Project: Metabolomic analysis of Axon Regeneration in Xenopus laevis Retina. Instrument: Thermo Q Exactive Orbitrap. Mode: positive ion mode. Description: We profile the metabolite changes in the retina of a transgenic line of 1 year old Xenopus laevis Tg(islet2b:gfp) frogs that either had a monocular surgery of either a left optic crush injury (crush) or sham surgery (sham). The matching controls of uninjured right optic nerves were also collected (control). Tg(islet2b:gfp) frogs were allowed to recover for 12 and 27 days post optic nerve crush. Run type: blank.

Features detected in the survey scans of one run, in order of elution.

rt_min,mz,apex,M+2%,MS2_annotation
0.45,109.522,2.9e8,-,
0.45,95.044,3.6e7,-,
0.45,131.533,3.3e7,-,
0.45,111.020,1.4e7,-,
0.45,154.977,2.4e6,-,
0.45,323.999,1.5e6,-,
0.45,90.507,1.4e6,-,
0.47,101.071,4.0e7,-,
0.49,144.982,7.6e7,-,
0.49,298.310,1.7e6,-,
0.49,360.362,1.1e6,-,C25H46N+
0.51,83.061,1.3e8,-,
0.51,284.331,3.9e7,2,C19H42N+
0.51,74.097,2.1e7,-,
0.51,332.331,5.4e6,-,
0.51,304.299,4.7e6,-,C21H38N [M]+
0.51,256.299,2.7e6,-,
0.53,89.510,1.6e6,-,
0.53,109.519,1.2e6,-,
0.55,94.045,2.2e8,-,
0.55,114.559,9.2e7,-,
0.55,89.009,2.8e7,-,
0.57,109.522,2.8e8,-,
0.57,83.061,2.1e8,-,
0.59,83.061,1.8e8,-,
0.64,101.071,3.7e7,-,
0.64,74.097,2.2e7,-,
0.64,198.978,3.0e6,-,
0.66,94.045,2.5e8,-,
0.66,83.061,1.7e8,-,
0.66,73.532,1.7e7,-,
0.66,111.020,1.2e7,-,
0.66,68.496,2.1e6,-,
0.66,74.531,2.1e6,-,
0.66,113.518,2.0e6,-,
0.72,109.522,3.1e8,-,
0.72,83.061,1.8e8,-,
0.72,144.982,7.0e7,-,
0.72,101.071,3.9e7,-,
0.72,212.986,1.3e7,-,
0.74,83.061,1.8e8,-,
0.76,74.097,2.2e7,-,
0.78,83.061,2.3e8,-,
0.85,105.043,6.2e7,-,
0.85,114.559,4.8e7,-,
0.85,130.035,4.3e7,-,
0.85,101.071,4.1e7,-,
0.85,182.190,1.9e6,-,
0.87,165.051,3.2e7,-,
0.87,74.097,2.8e7,-,
0.87,94.044,1.2e6,-,
0.89,83.061,2.0e8,-,
0.89,144.982,5.5e7,-,
0.89,110.024,2.6e7,-,
0.89,94.044,1.4e6,-,
0.91,101.071,4.4e7,-,
0.93,114.559,9.6e7,-,
0.93,110.023,2.9e7,-,
0.93,95.044,2.8e7,-,
0.93,200.043,1.6e6,-,
0.95,109.522,3.2e8,-,
0.95,94.046,2.0e8,-,
0.95,130.035,7.8e7,-,
0.95,105.043,7.2e7,-,
0.95,122.547,2.9e7,-,
0.95,89.009,2.6e7,-,
0.95,102.034,1.6e7,-,
0.95,73.532,1.4e7,-,
0.95,123.049,3.6e6,-,
0.95,68.496,2.2e6,-,
0.95,74.531,1.7e6,-,
0.95,102.536,1.6e6,-,
0.95,89.510,1.5e6,-,
0.95,225.029,1.3e6,-,
0.95,301.285,1.2e6,-,
0.95,309.984,1.1e6,-,
0.95,306.864,1.0e6,-,
0.97,114.559,8.4e7,-,
0.97,144.982,3.7e7,-,
0.97,165.051,3.0e7,-,
0.97,95.044,2.6e7,-,
0.97,94.547,2.4e7,-,
0.97,212.986,2.4e7,-,
0.97,181.988,1.6e7,-,
0.97,151.035,1.1e7,-,
0.97,171.959,8.6e6,-,
0.97,214.983,7.4e6,-,
0.97,81.521,1.8e6,-,
0.97,330.908,1.2e6,-,
1.00,109.522,2.3e8,-,
1.00,94.046,1.4e8,-,
1.00,83.061,1.2e8,-,
1.00,74.097,3.7e7,-,
1.00,88.113,8.6e6,-,
1.00,366.198,3.4e6,-,
1.00,105.044,2.3e6,-,
1.00,167.013,1.7e6,-,
1.00,279.031,1.4e6,35,
1.00,208.039,1.1e6,-,
1.00,299.955,1.0e6,-,
1.02,130.035,5.8e7,-,
1.02,101.071,4.3e7,-,
1.06,94.046,1.5e8,-,
1.06,101.071,3.4e7,-,
1.08,111.020,6.9e6,-,
1.08,109.520,1.8e6,-,
1.08,68.496,1.7e6,-,
1.10,74.531,1.2e6,-,
1.12,165.051,2.0e7,-,
1.14,105.043,7.6e7,-,
1.16,74.097,3.9e7,-,
1.16,352.182,3.3e7,2,
1.16,125.107,1.4e6,-,
1.19,83.061,1.9e8,-,
1.19,105.043,8.7e7,-,
1.23,83.061,1.7e8,-,
1.25,83.061,1.1e8,-,
1.25,105.043,1.1e8,-,
1.25,94.046,9.4e7,-,
1.25,114.559,4.6e7,-,
1.25,74.097,4.0e7,-,
1.27,83.061,1.5e8,-,
1.27,144.982,3.8e7,-,
1.27,107.967,1.3e6,-,
1.29,148.993,2.3e6,-,
1.29,579.161,1.7e6,-,
1.29,279.084,1.2e6,-,
1.29,350.166,1.1e6,-,
1.31,101.071,4.1e7,-,
1.38,83.061,2.2e8,-,
1.38,101.071,4.6e7,-,
1.40,109.522,1.5e8,-,
1.40,94.046,9.6e7,-,
1.42,111.020,6.1e6,-,
1.44,83.061,2.1e8,-,
1.44,144.982,3.4e7,-,
1.44,378.198,2.5e6,-,
1.44,105.044,1.5e6,-,
1.44,122.097,1.4e6,-,
1.46,100.112,1.1e7,-,
1.50,83.061,2.0e8,-,
1.54,105.043,8.5e7,-,
1.57,109.522,1.7e8,-,
1.57,94.046,1.1e8,-,
1.57,114.559,4.5e7,-,
1.61,74.097,2.9e7,-,
1.67,109.522,1.4e8,-,
1.67,94.046,8.5e7,-,
1.67,114.559,3.9e7,-,
1.67,130.035,3.4e7,-,
1.71,101.071,4.7e7,-,
1.73,83.061,2.0e8,-,
1.93,83.061,2.4e8,-,
1.93,101.071,6.3e7,-,
1.97,105.043,1.0e8,-,
1.97,94.045,8.4e7,-,
1.97,342.101,6.5e6,-,
1.97,100.112,5.1e6,-,
1.97,338.166,4.3e6,-,
1.97,148.993,2.2e6,-,
1.97,132.003,1.2e6,-,
1.99,111.020,6.6e6,-,
2.01,83.061,1.8e8,-,
2.01,109.522,9.5e7,-,
2.05,83.061,2.3e8,-,
2.05,109.522,1.4e8,-,
2.05,101.071,4.2e7,-,
2.05,144.982,3.8e7,-,
2.05,146.980,1.9e7,-,
2.07,130.035,3.5e7,-,
2.07,151.035,1.2e7,-,
2.09,89.009,1.2e7,-,
2.09,68.496,1.0e6,-,
2.14,146.980,1.7e7,-,
2.14,151.035,1.2e7,-,
2.14,171.959,5.3e6,-,
2.14,118.123,2.4e6,-,
2.16,105.043,9.2e7,-,
2.16,224.962,1.1e6,-,
2.18,83.061,2.0e8,-,
2.20,101.071,4.5e7,-,
2.22,109.522,8.4e7,-,
2.24,83.061,2.1e8,-,
2.24,94.045,8.0e7,-,
2.26,101.071,5.0e7,-,
2.31,109.522,1.6e8,-,
2.31,94.046,9.3e7,-,
2.31,114.559,4.2e7,-,
2.31,102.034,8.4e6,-,
2.31,111.020,5.6e6,-,
2.33,144.982,4.3e7,-,
2.33,101.071,3.8e7,-,
2.37,151.035,1.1e7,-,
2.39,337.146,9.3e6,-,
2.39,301.075,8.3e6,-,
2.39,313.198,6.9e6,-,
2.39,263.089,3.9e6,-,
2.39,171.099,3.2e6,-,
2.39,557.179,2.6e6,-,
2.39,353.145,2.3e6,-,
2.39,579.161,1.7e6,-,
2.39,277.114,1.6e6,-,
2.39,107.967,1.4e6,-,
2.39,121.975,1.3e6,-,
2.39,355.281,1.2e6,-,
2.39,255.156,1.2e6,-,
2.39,261.131,1.1e6,-,
2.39,279.084,1.1e6,-,
2.43,105.043,7.4e7,-,
2.43,94.046,6.6e7,-,
2.45,109.522,1.3e8,-,
2.45,94.045,7.4e7,-,
2.50,83.061,2.1e8,-,
2.50,101.071,4.6e7,-,
2.52,105.043,8.4e7,-,
2.54,94.045,8.5e7,-,
2.54,144.982,4.6e7,-,
2.54,146.980,2.0e7,-,
2.54,151.035,1.3e7,-,
2.54,171.959,4.8e6,-,
2.54,111.020,4.4e6,-,
2.54,182.033,2.5e6,-,
2.56,83.061,2.6e8,-,
2.58,114.559,4.0e7,-,
2.58,74.097,1.3e7,-,
2.60,144.982,3.8e7,-,
2.64,111.020,3.2e6,-,
2.69,171.959,4.5e6,-,
2.71,83.061,2.0e8,-,
2.71,94.045,7.3e7,-,
2.75,83.061,1.9e8,-,
2.79,105.043,7.5e7,-,
2.79,114.559,4.7e7,-,
2.79,89.009,1.1e7,-,
2.79,73.532,6.6e6,-,
2.81,87.056,6.8e6,-,
2.83,101.071,5.0e7,-,
2.86,109.522,1.6e8,-,
2.86,94.045,9.9e7,-,
2.86,181.988,1.9e7,-,
2.86,151.035,1.7e7,-,
2.86,110.023,1.5e7,-,
2.86,165.051,1.1e7,-,
2.86,74.097,9.5e6,-,
2.90,102.034,1.1e7,-,
2.92,83.061,2.4e8,-,
2.92,109.522,1.8e8,-,
2.96,114.559,5.6e7,-,
2.96,194.059,1.6e6,-,
2.98,109.522,2.5e8,-,
2.98,94.046,1.5e8,-,
2.98,122.547,2.6e7,-,
2.98,89.009,2.3e7,-,
2.98,102.034,1.7e7,-,
2.98,73.532,1.0e7,-,
2.98,111.020,6.8e6,-,
2.98,171.959,6.3e6,-,
2.98,68.496,2.1e6,-,
2.98,210.072,1.8e6,-,
2.98,81.521,1.8e6,-,
2.98,74.531,1.5e6,-,
2.98,193.062,1.4e6,-,
2.98,89.510,1.4e6,-,
2.98,74.033,1.3e6,-,
2.98,140.961,1.2e6,-,
3.00,83.061,2.0e8,-,
3.02,130.035,4.9e7,-,
3.05,105.043,1.3e8,-,
3.05,74.097,1.5e7,-,
3.05,342.101,5.3e6,-,
3.05,277.114,1.8e6,-,
3.05,148.993,1.5e6,-,
3.05,279.084,1.5e6,-,
3.05,132.003,1.2e6,-,
3.09,144.982,3.0e7,-,
3.11,83.061,2.3e8,-,
3.13,83.061,2.4e8,-,
3.13,94.045,1.3e8,-,
3.15,114.559,5.6e7,-,
3.15,101.071,5.1e7,-,
3.15,212.986,2.0e7,-,
3.15,73.532,9.1e6,-,
3.17,102.034,1.5e7,-,
3.17,111.020,5.5e6,-,
3.17,68.496,1.6e6,-,
3.19,109.522,2.9e8,-,
3.19,94.045,1.5e8,-,
3.19,114.559,6.6e7,-,
3.19,144.982,3.7e7,-,
3.19,181.988,2.9e7,-,
3.19,146.980,1.7e7,-,
3.19,165.051,1.3e7,-,
3.19,115.557,1.0e7,-,
3.19,74.033,1.3e6,-,
3.19,115.057,1.3e6,-,
3.21,83.061,2.2e8,-,
3.21,192.062,1.1e7,-,
3.21,171.959,7.4e6,-,
3.21,115.060,7.0e6,-,
3.21,103.051,5.6e6,-,
3.21,127.074,3.8e6,-,
3.21,212.575,3.1e6,-,
3.21,169.046,2.7e6,-,
3.21,94.544,2.4e6,-,
3.21,240.005,2.1e6,-,
3.21,265.015,1.9e6,-,
3.21,198.978,1.8e6,-,
3.21,74.531,1.7e6,-,
3.21,116.059,1.2e6,-,
3.21,110.522,1.1e6,-,
3.24,94.547,1.4e7,-,
3.24,140.961,1.6e6,-,
3.24,124.056,1.0e6,-,
3.26,94.045,1.6e8,-,
3.26,122.547,3.5e7,-,
3.26,181.988,3.3e7,-,
3.26,89.009,2.6e7,-,
3.26,151.035,2.4e7,1,
3.26,68.496,2.3e6,-,
3.26,109.520,1.8e6,-,
3.26,113.518,1.7e6,-,
3.26,89.510,1.7e6,-,
3.26,120.066,1.6e6,-,
3.26,110.009,1.0e6,-,
3.28,102.034,2.7e7,-,
3.28,131.533,2.2e7,-,
3.28,95.044,2.2e7,-,
3.28,98.014,1.2e7,-,
3.28,111.020,1.2e7,-,
3.28,112.018,5.1e6,-,
3.28,82.538,2.3e6,-,
3.30,101.071,6.4e7,-,
3.32,83.061,2.0e8,-,
3.34,83.061,1.0e8,-,
3.34,74.097,1.3e7,-,
3.38,83.061,2.4e8,-,
3.38,94.045,1.1e8,-,
3.38,111.020,8.9e6,-,
3.40,95.044,2.2e7,-,
3.40,196.126,1.4e6,-,
3.43,109.522,3.2e8,-,
3.43,130.035,7.7e7,-,
3.43,122.547,4.7e7,-,
3.43,144.982,4.2e7,-,
3.43,181.988,3.3e7,-,
3.43,89.009,2.8e7,-,
3.43,110.023,2.8e7,-,
3.43,146.980,1.9e7,-,
3.43,94.546,1.9e7,-,
3.43,165.051,1.5e7,-,
3.43,81.521,3.2e6,-,
3.43,153.033,2.8e6,-,
3.43,152.036,2.6e6,-,
3.43,140.961,1.8e6,-,
3.43,306.864,1.3e6,-,
3.43,74.033,1.2e6,-,
3.43,154.977,1.2e6,-,
3.47,133.033,1.0e6,-,
3.49,94.045,1.5e8,-,
3.49,101.071,5.4e7,-,
3.51,83.061,2.0e8,-,
3.51,115.060,7.1e6,-,
3.51,110.525,1.1e6,-,
3.53,114.559,6.0e7,-,
3.53,95.044,1.7e7,-,
3.53,125.107,1.6e6,-,
3.57,83.061,2.8e8,-,
3.57,114.559,4.4e7,-,
3.57,84.064,1.5e7,-,
3.57,111.020,1.3e7,-,
3.57,84.081,5.7e6,-,
3.57,84.058,2.1e6,-,
3.57,147.031,1.1e6,-,
3.59,109.522,2.8e8,-,
3.59,110.522,1.1e6,-,
3.62,89.009,1.6e7,-,
3.68,83.061,2.3e8,-,
3.68,130.035,5.2e7,-,
3.68,114.559,4.2e7,-,
3.68,101.071,3.9e7,-,
3.68,110.024,1.6e7,-,
3.68,90.507,1.3e6,-,
3.70,215.983,3.0e6,-,
3.70,152.047,1.1e6,-,
3.72,101.071,4.9e7,-,
3.74,111.020,2.2e7,-,
3.74,132.531,1.8e7,-,
3.74,112.018,8.8e6,-,
3.74,132.035,4.3e6,-,
3.74,111.519,3.4e6,-,
3.74,111.522,2.2e6,-,
3.74,90.507,1.9e6,-,
3.74,133.033,1.9e6,-,
3.74,113.017,1.1e6,-,
3.76,109.522,2.9e8,-,
3.76,102.034,2.8e7,-,
3.76,81.521,2.9e6,-,
3.76,90.526,1.1e6,-,
3.78,83.061,2.5e8,-,
3.78,122.547,4.8e7,-,
